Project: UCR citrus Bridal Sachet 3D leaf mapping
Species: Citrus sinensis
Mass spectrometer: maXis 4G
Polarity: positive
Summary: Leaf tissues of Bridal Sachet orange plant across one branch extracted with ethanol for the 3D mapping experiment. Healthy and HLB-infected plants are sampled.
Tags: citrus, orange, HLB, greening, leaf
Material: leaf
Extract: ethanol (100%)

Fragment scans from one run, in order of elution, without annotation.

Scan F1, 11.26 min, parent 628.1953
445.1223[37]; 373.0956[35]; 372.1028[19]; 371.0992[100]; 359.0283[18]; 356.0677[18]; 355.0704[52]; 299.0604[25]; 285.0064[41]; 268.9766[19]; 267.0036[18]; 225.0417[20]; 224.0586[20]; 223.0636[38]

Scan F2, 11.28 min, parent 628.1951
445.1240[33]; 372.1012[52]; 371.1004[100]; 359.0289[38]; 355.0710[87]; 300.0591[37]; 299.0619[83]; 297.0774[55]; 286.0049[50]; 285.0067[52]; 283.0399[36]; 225.0418[95]; 223.0634[47]; 167.0562[40]

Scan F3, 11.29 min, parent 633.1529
633.1519[100]; 626.0206[1]; 579.1094[1]; 404.7328[1]; 374.1061[1]; 373.1013[3]; 372.0956[1]; 371.0996[2]; 361.0328[2]; 357.0758[1]; 356.0692[1]; 298.0953[1]; 207.0277[1]; 92.0569[1]

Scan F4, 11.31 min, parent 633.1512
633.1516[100]; 624.9698[3]; 383.7390[4]; 374.0991[4]; 371.1283[3]; 361.0698[5]; 360.0225[3]; 357.0645[4]; 299.1663[3]; 283.2691[3]; 258.9751[4]; 222.9306[5]; 171.0352[3]; 156.9923[3]

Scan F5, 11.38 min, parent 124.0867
124.0873[100]; 123.0905[16]; 122.9647[5]

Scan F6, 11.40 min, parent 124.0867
124.0871[100]; 124.0388[5]; 123.0899[11]

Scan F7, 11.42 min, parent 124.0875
124.0860[100]; 115.9647[2]

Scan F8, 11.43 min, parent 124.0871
124.0874[100]; 115.9618[5]

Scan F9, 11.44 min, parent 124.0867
124.0869[100]; 124.0654[7]; 124.0338[14]; 123.0509[6]

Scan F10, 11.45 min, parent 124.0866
124.0873[100]; 115.9640[5]

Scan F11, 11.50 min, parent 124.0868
124.0861[100]; 124.0375[30]; 123.9606[9]; 123.0910[19]; 123.0496[11]

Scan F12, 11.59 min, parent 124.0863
124.0884[100]; 83.0624[6]

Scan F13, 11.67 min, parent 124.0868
124.0854[100]; 124.0328[17]; 123.9598[5]; 123.0794[5]

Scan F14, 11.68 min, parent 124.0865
124.0860[100]; 115.9687[7]

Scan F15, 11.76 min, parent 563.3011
563.2995[100]; 535.3047[10]; 535.2617[13]; 534.2693[9]; 507.2721[6]; 448.2270[7]; 447.2203[7]; 435.2488[6]; 433.2019[7]; 419.2174[21]; 405.2071[6]; 359.1378[6]; 277.1079[6]; 237.0996[6]

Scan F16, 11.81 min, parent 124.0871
124.0868[100]; 115.9631[4]

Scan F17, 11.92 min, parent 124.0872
124.0878[100]; 124.0342[10]; 123.9657[13]; 123.0928[18]

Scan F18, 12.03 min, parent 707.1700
707.1707[100]; 694.4949[3]; 649.7773[2]; 372.1076[3]; 371.0918[2]; 357.0717[3]; 356.0668[2]; 355.0806[4]; 317.8850[2]; 300.0603[3]; 287.0139[2]; 286.0185[2]; 285.0126[3]; 198.9802[2]

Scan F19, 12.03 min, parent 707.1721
707.1713[100]; 703.2006[1]; 447.1157[1]; 446.1247[1]; 431.0824[1]; 429.0831[1]; 373.0973[3]; 372.0934[1]; 371.1004[1]; 360.0267[1]; 301.0615[1]; 299.0818[1]; 297.0824[1]; 223.0691[2]

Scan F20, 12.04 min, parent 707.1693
707.1699[100]; 447.1272[1]; 446.1269[1]; 374.0984[1]; 373.0956[2]; 372.1021[1]; 371.1019[1]; 357.0679[1]; 355.0686[1]; 301.0621[1]; 299.0712[2]; 286.0092[1]; 226.0444[1]; 168.0574[1]

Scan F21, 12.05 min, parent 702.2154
445.1309[40]; 429.0902[38]; 372.0969[45]; 371.1003[94]; 356.0683[37]; 355.0673[43]; 300.0691[35]; 299.0601[66]; 298.0799[34]; 285.0093[84]; 225.0427[100]; 223.0615[50]; 207.0309[51]; 167.0555[34]

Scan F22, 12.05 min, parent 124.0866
124.0874[100]; 124.0362[19]; 124.0096[9]; 123.9648[5]; 123.0877[7]

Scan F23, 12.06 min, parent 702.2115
447.1137[18]; 445.1162[38]; 429.0854[36]; 371.1024[100]; 359.0255[26]; 356.0662[22]; 355.0683[66]; 299.0618[61]; 297.0772[20]; 285.0108[23]; 281.0532[27]; 225.0413[73]; 223.0603[31]; 167.0554[18]

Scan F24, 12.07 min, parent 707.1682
707.1680[100]; 488.9361[1]; 447.1205[1]; 446.1363[1]; 445.1281[1]; 430.0831[2]; 372.0996[2]; 371.0942[3]; 360.0259[1]; 322.1086[1]; 303.1080[1]; 225.0560[2]; 223.0633[4]; 209.0116[2]

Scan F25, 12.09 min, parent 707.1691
707.1683[100]; 647.2806[5]; 598.7402[5]; 513.8160[5]; 508.6661[7]; 502.8388[7]; 494.9315[5]; 411.0130[8]; 356.0793[5]; 335.9237[5]; 301.0633[7]; 272.1140[9]; 184.8930[5]; 87.9772[6]

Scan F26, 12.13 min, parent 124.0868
124.0873[100]; 124.0360[10]; 124.0095[3]; 123.9618[4]; 123.0878[9]

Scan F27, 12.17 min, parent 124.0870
124.0870[100]; 83.0634[6]

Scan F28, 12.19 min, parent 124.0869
124.0871[100]; 83.0592[4]

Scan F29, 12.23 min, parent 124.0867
124.0871[100]; 83.0618[6]

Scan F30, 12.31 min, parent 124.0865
124.0865[100]; 111.5163[4]

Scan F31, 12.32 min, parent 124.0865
124.0867[100]; 124.0378[21]; 123.9632[3]; 123.0912[15]

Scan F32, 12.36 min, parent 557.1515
557.1525[100]; 427.8207[2]; 391.1569[2]; 385.8274[2]; 372.1381[2]; 371.1002[3]; 356.0717[2]; 355.0772[2]; 300.9528[2]; 299.0553[2]; 284.0457[2]; 239.0930[3]; 224.0551[2]; 120.9933[2]

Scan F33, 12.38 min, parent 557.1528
557.1520[100]; 448.1210[4]; 382.7565[4]; 373.0975[5]; 372.1023[9]; 300.0843[5]; 285.0161[5]; 284.0566[5]; 237.9329[4]; 224.0715[7]; 223.0609[7]; 215.9975[8]; 213.1402[4]; 184.8890[4]

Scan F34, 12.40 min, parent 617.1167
617.1125[100]; 607.4387[3]; 559.7347[3]; 427.9260[4]; 424.7164[3]; 375.0793[3]; 373.0880[4]; 297.0761[4]; 290.1468[3]; 225.0687[3]; 225.0446[3]; 224.0585[4]; 224.0328[4]; 173.9827[4]

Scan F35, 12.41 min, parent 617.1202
617.1165[100]; 615.4051[6]; 355.0795[4]; 345.7476[4]; 341.9397[4]; 309.1155[4]; 299.0624[9]; 297.0850[4]; 287.0144[5]; 225.0446[6]; 224.0621[4]; 204.8967[4]; 195.9683[4]; 184.8913[8]

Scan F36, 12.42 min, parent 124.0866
124.0859[100]; 124.0373[16]; 123.9606[6]; 123.0910[13]

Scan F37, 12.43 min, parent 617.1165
617.1179[100]; 479.6924[7]; 452.0090[4]; 435.0050[6]; 426.9297[4]; 356.0715[6]; 324.8116[5]; 299.9963[5]; 293.1105[7]; 227.0450[6]; 211.0355[5]; 207.0308[7]; 195.0958[4]; 173.9883[6]

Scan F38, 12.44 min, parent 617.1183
617.1152[100]; 455.6782[7]; 447.4081[6]; 357.8865[6]; 357.0809[6]; 325.1214[6]; 311.0592[5]; 299.0450[6]; 282.0556[5]; 225.0448[9]; 223.0569[6]; 190.8968[8]; 151.0154[6]; 150.9937[6]

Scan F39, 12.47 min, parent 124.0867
124.0867[100]; 124.0380[4]; 123.9537[3]; 123.0925[14]

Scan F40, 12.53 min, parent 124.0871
124.0854[100]; 115.9658[3]

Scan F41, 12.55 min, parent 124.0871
124.0866[100]; 124.0633[2]; 124.0367[12]; 123.9589[1]; 123.0905[19]

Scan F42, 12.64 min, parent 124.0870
124.0868[100]; 124.0368[16]; 123.9630[5]; 123.0917[15]

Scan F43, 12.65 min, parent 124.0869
124.0874[100]; 124.0377[7]; 123.9650[5]; 123.9372[2]; 123.0907[13]; 123.0492[4]

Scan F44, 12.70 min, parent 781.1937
781.1876[100]; 779.2835[4]; 483.9489[4]; 461.8718[4]; 445.1281[4]; 373.1031[6]; 372.0992[7]; 371.1047[13]; 356.0760[4]; 355.0591[4]; 300.0633[4]; 297.0797[4]; 225.0403[6]; 205.0114[4]

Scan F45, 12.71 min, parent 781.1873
781.1892[100]; 373.0959[4]; 372.1030[4]; 371.1002[4]; 359.0238[3]; 357.0706[2]; 356.0784[2]; 355.0639[2]; 300.0706[2]; 299.0613[7]; 285.0059[3]; 268.0016[2]; 225.0540[2]; 223.0612[3]

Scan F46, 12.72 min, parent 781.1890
781.1890[100]; 447.1204[2]; 446.1273[2]; 373.0977[6]; 372.1019[5]; 371.1070[3]; 357.0605[3]; 356.0722[3]; 355.0662[4]; 301.0604[2]; 299.0632[6]; 285.0063[4]; 266.9987[3]; 225.0467[3]

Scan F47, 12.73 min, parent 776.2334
445.1215[34]; 372.1046[35]; 371.1003[100]; 359.0278[82]; 356.0695[48]; 355.0760[70]; 299.0581[40]; 297.0813[23]; 285.0094[38]; 281.0502[28]; 266.9995[21]; 225.0424[61]; 223.0600[40]; 149.0448[20]

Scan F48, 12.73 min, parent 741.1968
503.1044[59]; 430.0922[41]; 429.0850[62]; 359.0319[31]; 301.0604[39]; 300.0656[43]; 299.0613[100]; 285.0103[28]; 283.0251[33]; 281.0486[28]; 239.0900[52]; 225.0432[41]; 167.0552[37]; 147.0638[34]

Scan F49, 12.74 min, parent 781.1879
781.1884[100]; 448.1187[2]; 446.1229[2]; 445.1223[2]; 429.0991[2]; 373.1000[2]; 372.1030[5]; 371.1045[3]; 355.0735[3]; 300.0582[2]; 299.0626[3]; 285.0103[2]; 225.0462[2]; 209.0155[2]

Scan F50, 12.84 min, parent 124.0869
124.0860[100]; 124.0390[5]; 123.9641[5]; 123.0915[11]

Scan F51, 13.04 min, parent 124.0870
124.0870[100]; 124.0360[14]; 123.9631[10]; 123.0914[11]

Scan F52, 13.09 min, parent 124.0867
124.0875[100]; 124.0371[12]; 123.9656[12]; 123.0910[17]

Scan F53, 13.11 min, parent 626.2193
447.1206[23]; 445.1315[30]; 372.0982[29]; 371.1015[100]; 359.0384[28]; 356.0718[34]; 355.0704[60]; 299.0619[78]; 281.0508[24]; 267.0000[22]; 227.0271[34]; 225.0451[41]; 224.0627[25]; 223.0629[24]

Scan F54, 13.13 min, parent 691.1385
691.1364[100]; 689.1887[9]; 373.1036[13]; 371.1033[13]; 357.1471[12]; 357.0716[13]; 356.0698[15]; 355.0593[17]; 299.0607[25]; 287.0083[18]; 269.1369[9]; 226.0410[13]; 225.0473[27]; 190.9037[10]

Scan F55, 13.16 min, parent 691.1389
691.1352[100]; 689.1732[17]; 447.1230[15]; 360.0345[23]; 357.0377[16]; 356.0735[26]; 299.0663[14]; 297.0868[14]; 283.0666[15]; 282.2762[15]; 228.0393[16]; 225.0399[46]; 224.0583[26]; 223.0547[19]

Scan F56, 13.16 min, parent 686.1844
526.7308[17]; 355.0687[41]; 344.9816[18]; 327.8293[16]; 300.0609[16]; 299.0628[100]; 285.0070[48]; 281.0478[22]; 227.0415[20]; 225.0433[65]; 223.0624[20]; 196.9838[16]; 190.9042[38]; 106.9672[15]

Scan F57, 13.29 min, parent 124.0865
124.0863[100]; 107.0627[2]

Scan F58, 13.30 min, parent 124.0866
124.0869[100]; 124.0625[5]; 124.0352[6]; 123.9948[3]; 123.9637[14]; 123.0911[15]; 122.9712[2]

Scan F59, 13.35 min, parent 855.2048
855.2076[100]; 447.1123[5]; 446.1078[4]; 445.1110[6]; 373.0921[8]; 372.0998[9]; 371.1023[16]; 359.0332[4]; 357.0648[10]; 356.0674[9]; 355.0714[8]; 297.0841[4]; 225.0390[11]; 223.0650[7]

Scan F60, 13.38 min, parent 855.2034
855.2021[100]; 446.1196[8]; 445.1178[6]; 373.0958[11]; 372.1024[13]; 371.1052[10]; 357.0713[7]; 356.0695[6]; 355.0737[7]; 300.0578[4]; 299.0610[8]; 227.0363[5]; 225.0356[5]; 167.0574[4]

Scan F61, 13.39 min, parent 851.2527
445.1168[76]; 372.1002[60]; 371.1020[82]; 362.0225[21]; 359.0284[49]; 356.0674[42]; 355.0703[98]; 299.0623[100]; 286.0095[27]; 285.0106[40]; 281.0526[24]; 268.9843[20]; 225.0415[34]; 223.0619[34]

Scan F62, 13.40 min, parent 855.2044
855.2033[100]; 521.1201[7]; 448.1200[7]; 445.1205[28]; 429.0912[8]; 374.1010[7]; 373.0972[14]; 372.0824[8]; 371.1011[15]; 299.0534[12]; 285.0009[7]; 283.0443[8]; 225.0601[6]; 225.0326[15]

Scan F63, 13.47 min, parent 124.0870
124.0868[100]; 115.9651[1]

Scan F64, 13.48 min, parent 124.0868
124.0866[100]; 107.0583[2]

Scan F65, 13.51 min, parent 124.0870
124.0869[100]; 83.0609[3]

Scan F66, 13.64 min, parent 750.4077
712.3795[12]; 711.3803[50]; 710.3875[40]; 709.3820[100]; 694.3447[5]; 693.3477[13]; 215.9989[4]

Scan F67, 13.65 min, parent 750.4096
712.3879[20]; 711.3824[47]; 710.3896[42]; 709.3812[100]; 693.3519[12]; 331.1460[7]

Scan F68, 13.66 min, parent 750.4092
750.4088[6]; 713.3841[5]; 712.3832[18]; 711.3831[34]; 710.3875[37]; 709.3828[100]; 694.3575[6]; 693.3547[8]; 487.1823[5]; 471.1555[5]; 219.0900[5]

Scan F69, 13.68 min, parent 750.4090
713.4007[4]; 712.3872[22]; 711.3826[40]; 710.3865[49]; 709.3840[100]; 695.3500[7]; 694.3546[9]; 693.3536[19]; 471.1543[6]; 331.1471[11]; 271.0688[6]; 269.0949[7]; 219.0985[5]

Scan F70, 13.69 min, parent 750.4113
712.3825[13]; 711.3816[35]; 710.3846[42]; 709.3853[100]; 695.3542[6]; 694.3570[4]; 693.3525[10]

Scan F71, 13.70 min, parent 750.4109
750.4062[4]; 712.3858[16]; 711.3851[41]; 710.3904[30]; 709.3806[100]; 693.3452[6]

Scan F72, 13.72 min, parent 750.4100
750.4095[5]; 712.3829[20]; 711.3854[35]; 710.3878[22]; 709.3817[100]; 709.3276[9]; 696.3779[6]; 695.3522[6]; 693.3514[10]; 487.1833[7]; 471.1540[4]; 333.0662[5]; 331.1466[10]

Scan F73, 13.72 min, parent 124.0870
124.0873[100]; 108.0476[2]

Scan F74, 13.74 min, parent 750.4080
750.4012[7]; 712.3898[19]; 711.3876[46]; 710.3834[56]; 709.3810[100]; 696.3559[4]; 695.3407[4]; 693.3467[9]; 335.0690[5]; 331.1464[5]

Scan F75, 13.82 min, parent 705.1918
705.1949[100]; 447.1153[10]; 373.0940[9]; 371.0998[14]; 360.0331[10]; 357.0646[12]; 356.0760[11]; 300.0659[13]; 299.0579[18]; 287.0060[13]; 285.0110[9]; 284.0320[8]; 283.0492[10]; 225.0426[18]

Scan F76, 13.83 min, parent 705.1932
705.1922[100]; 447.1179[11]; 446.1225[5]; 373.1032[16]; 372.1026[15]; 371.1064[11]; 357.0701[6]; 356.0637[7]; 355.0635[6]; 301.0555[6]; 299.0698[5]; 297.0836[10]; 285.0202[5]; 207.0340[5]

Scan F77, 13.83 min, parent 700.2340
372.0983[36]; 371.0997[51]; 360.0314[21]; 359.0261[62]; 357.0769[23]; 355.0779[40]; 326.9761[20]; 299.0618[100]; 297.0836[56]; 285.0124[77]; 283.0296[25]; 281.0517[20]; 225.0392[41]; 223.0609[30]

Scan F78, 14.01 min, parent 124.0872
124.0866[100]; 121.9686[2]

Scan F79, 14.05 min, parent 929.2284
929.2346[100]; 445.1222[6]; 430.0863[5]; 429.0851[5]; 374.0948[4]; 373.1030[5]; 372.1088[5]; 371.1026[12]; 360.0453[5]; 357.0752[4]; 355.0749[9]; 299.0597[5]; 286.0131[5]; 285.0049[5]

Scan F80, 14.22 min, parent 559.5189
559.5214[100]; 417.2503[2]; 406.2440[3]; 395.2428[3]; 330.8178[2]; 279.1051[2]; 263.9555[2]; 238.8331[2]; 217.9581[2]; 204.1212[2]; 175.9406[2]; 158.9589[2]; 95.0860[2]; 90.9821[2]

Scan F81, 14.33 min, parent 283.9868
282.1313[10]; 281.8984[15]; 265.9607[11]; 261.8952[11]; 237.9821[100]; 216.0017[18]; 210.8810[15]; 208.8832[12]; 196.9798[11]; 195.9686[18]; 173.9865[14]; 152.9634[20]; 92.9524[10]; 87.9759[21]

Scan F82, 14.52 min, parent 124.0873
124.0867[100]; 124.0370[9]; 123.9650[17]; 123.9400[1]; 123.0915[10]; 122.9718[1]

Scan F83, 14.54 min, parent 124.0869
124.0867[100]; 91.0394[1]

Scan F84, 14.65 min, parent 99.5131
98.0084[19]; 97.0107[100]; 96.9610[10]; 95.9546[4]; 89.0016[34]; 88.0243[8]; 88.0039[48]

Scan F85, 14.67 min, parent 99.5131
98.0094[27]; 97.0105[100]; 88.0059[21]

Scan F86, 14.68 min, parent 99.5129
98.0073[16]; 97.0324[6]; 97.0104[100]; 89.0009[5]; 88.0036[13]; 79.0010[5]

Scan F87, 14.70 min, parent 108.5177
106.0354[7]; 99.9501[16]; 99.0143[8]; 98.0148[24]; 97.0122[9]; 96.0105[60]; 95.0122[4]; 88.0054[9]; 87.0659[8]; 87.0050[100]; 86.0060[10]; 78.0003[23]

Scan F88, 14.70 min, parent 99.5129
98.0082[49]; 97.0123[77]; 96.0100[100]; 92.9987[24]; 90.9481[19]; 89.0004[56]; 88.0396[19]; 88.0031[18]; 87.0043[91]; 78.9995[29]; 77.9993[23]

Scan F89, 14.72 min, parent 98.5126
97.0098[16]; 96.0097[65]; 90.9504[8]; 88.9617[5]; 88.0233[9]; 88.0055[12]; 87.0051[100]; 86.0064[5]

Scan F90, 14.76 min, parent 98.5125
97.0103[24]; 96.0098[99]; 95.0204[4]; 88.0301[4]; 88.0044[15]; 87.0050[100]; 86.0062[6]; 77.9988[9]

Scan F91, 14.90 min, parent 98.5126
97.0096[8]; 96.0102[78]; 95.0116[5]; 90.9492[7]; 87.0051[100]; 86.0082[15]; 78.0001[18]

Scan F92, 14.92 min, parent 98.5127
96.0103[69]; 95.0125[12]; 90.9482[13]; 88.0056[4]; 87.0052[100]; 86.0076[8]; 78.0010[10]

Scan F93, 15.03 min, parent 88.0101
88.0077[93]; 86.0113[77]; 79.9904[39]; 79.0190[49]; 78.0004[100]; 76.9335[53]; 76.0134[60]
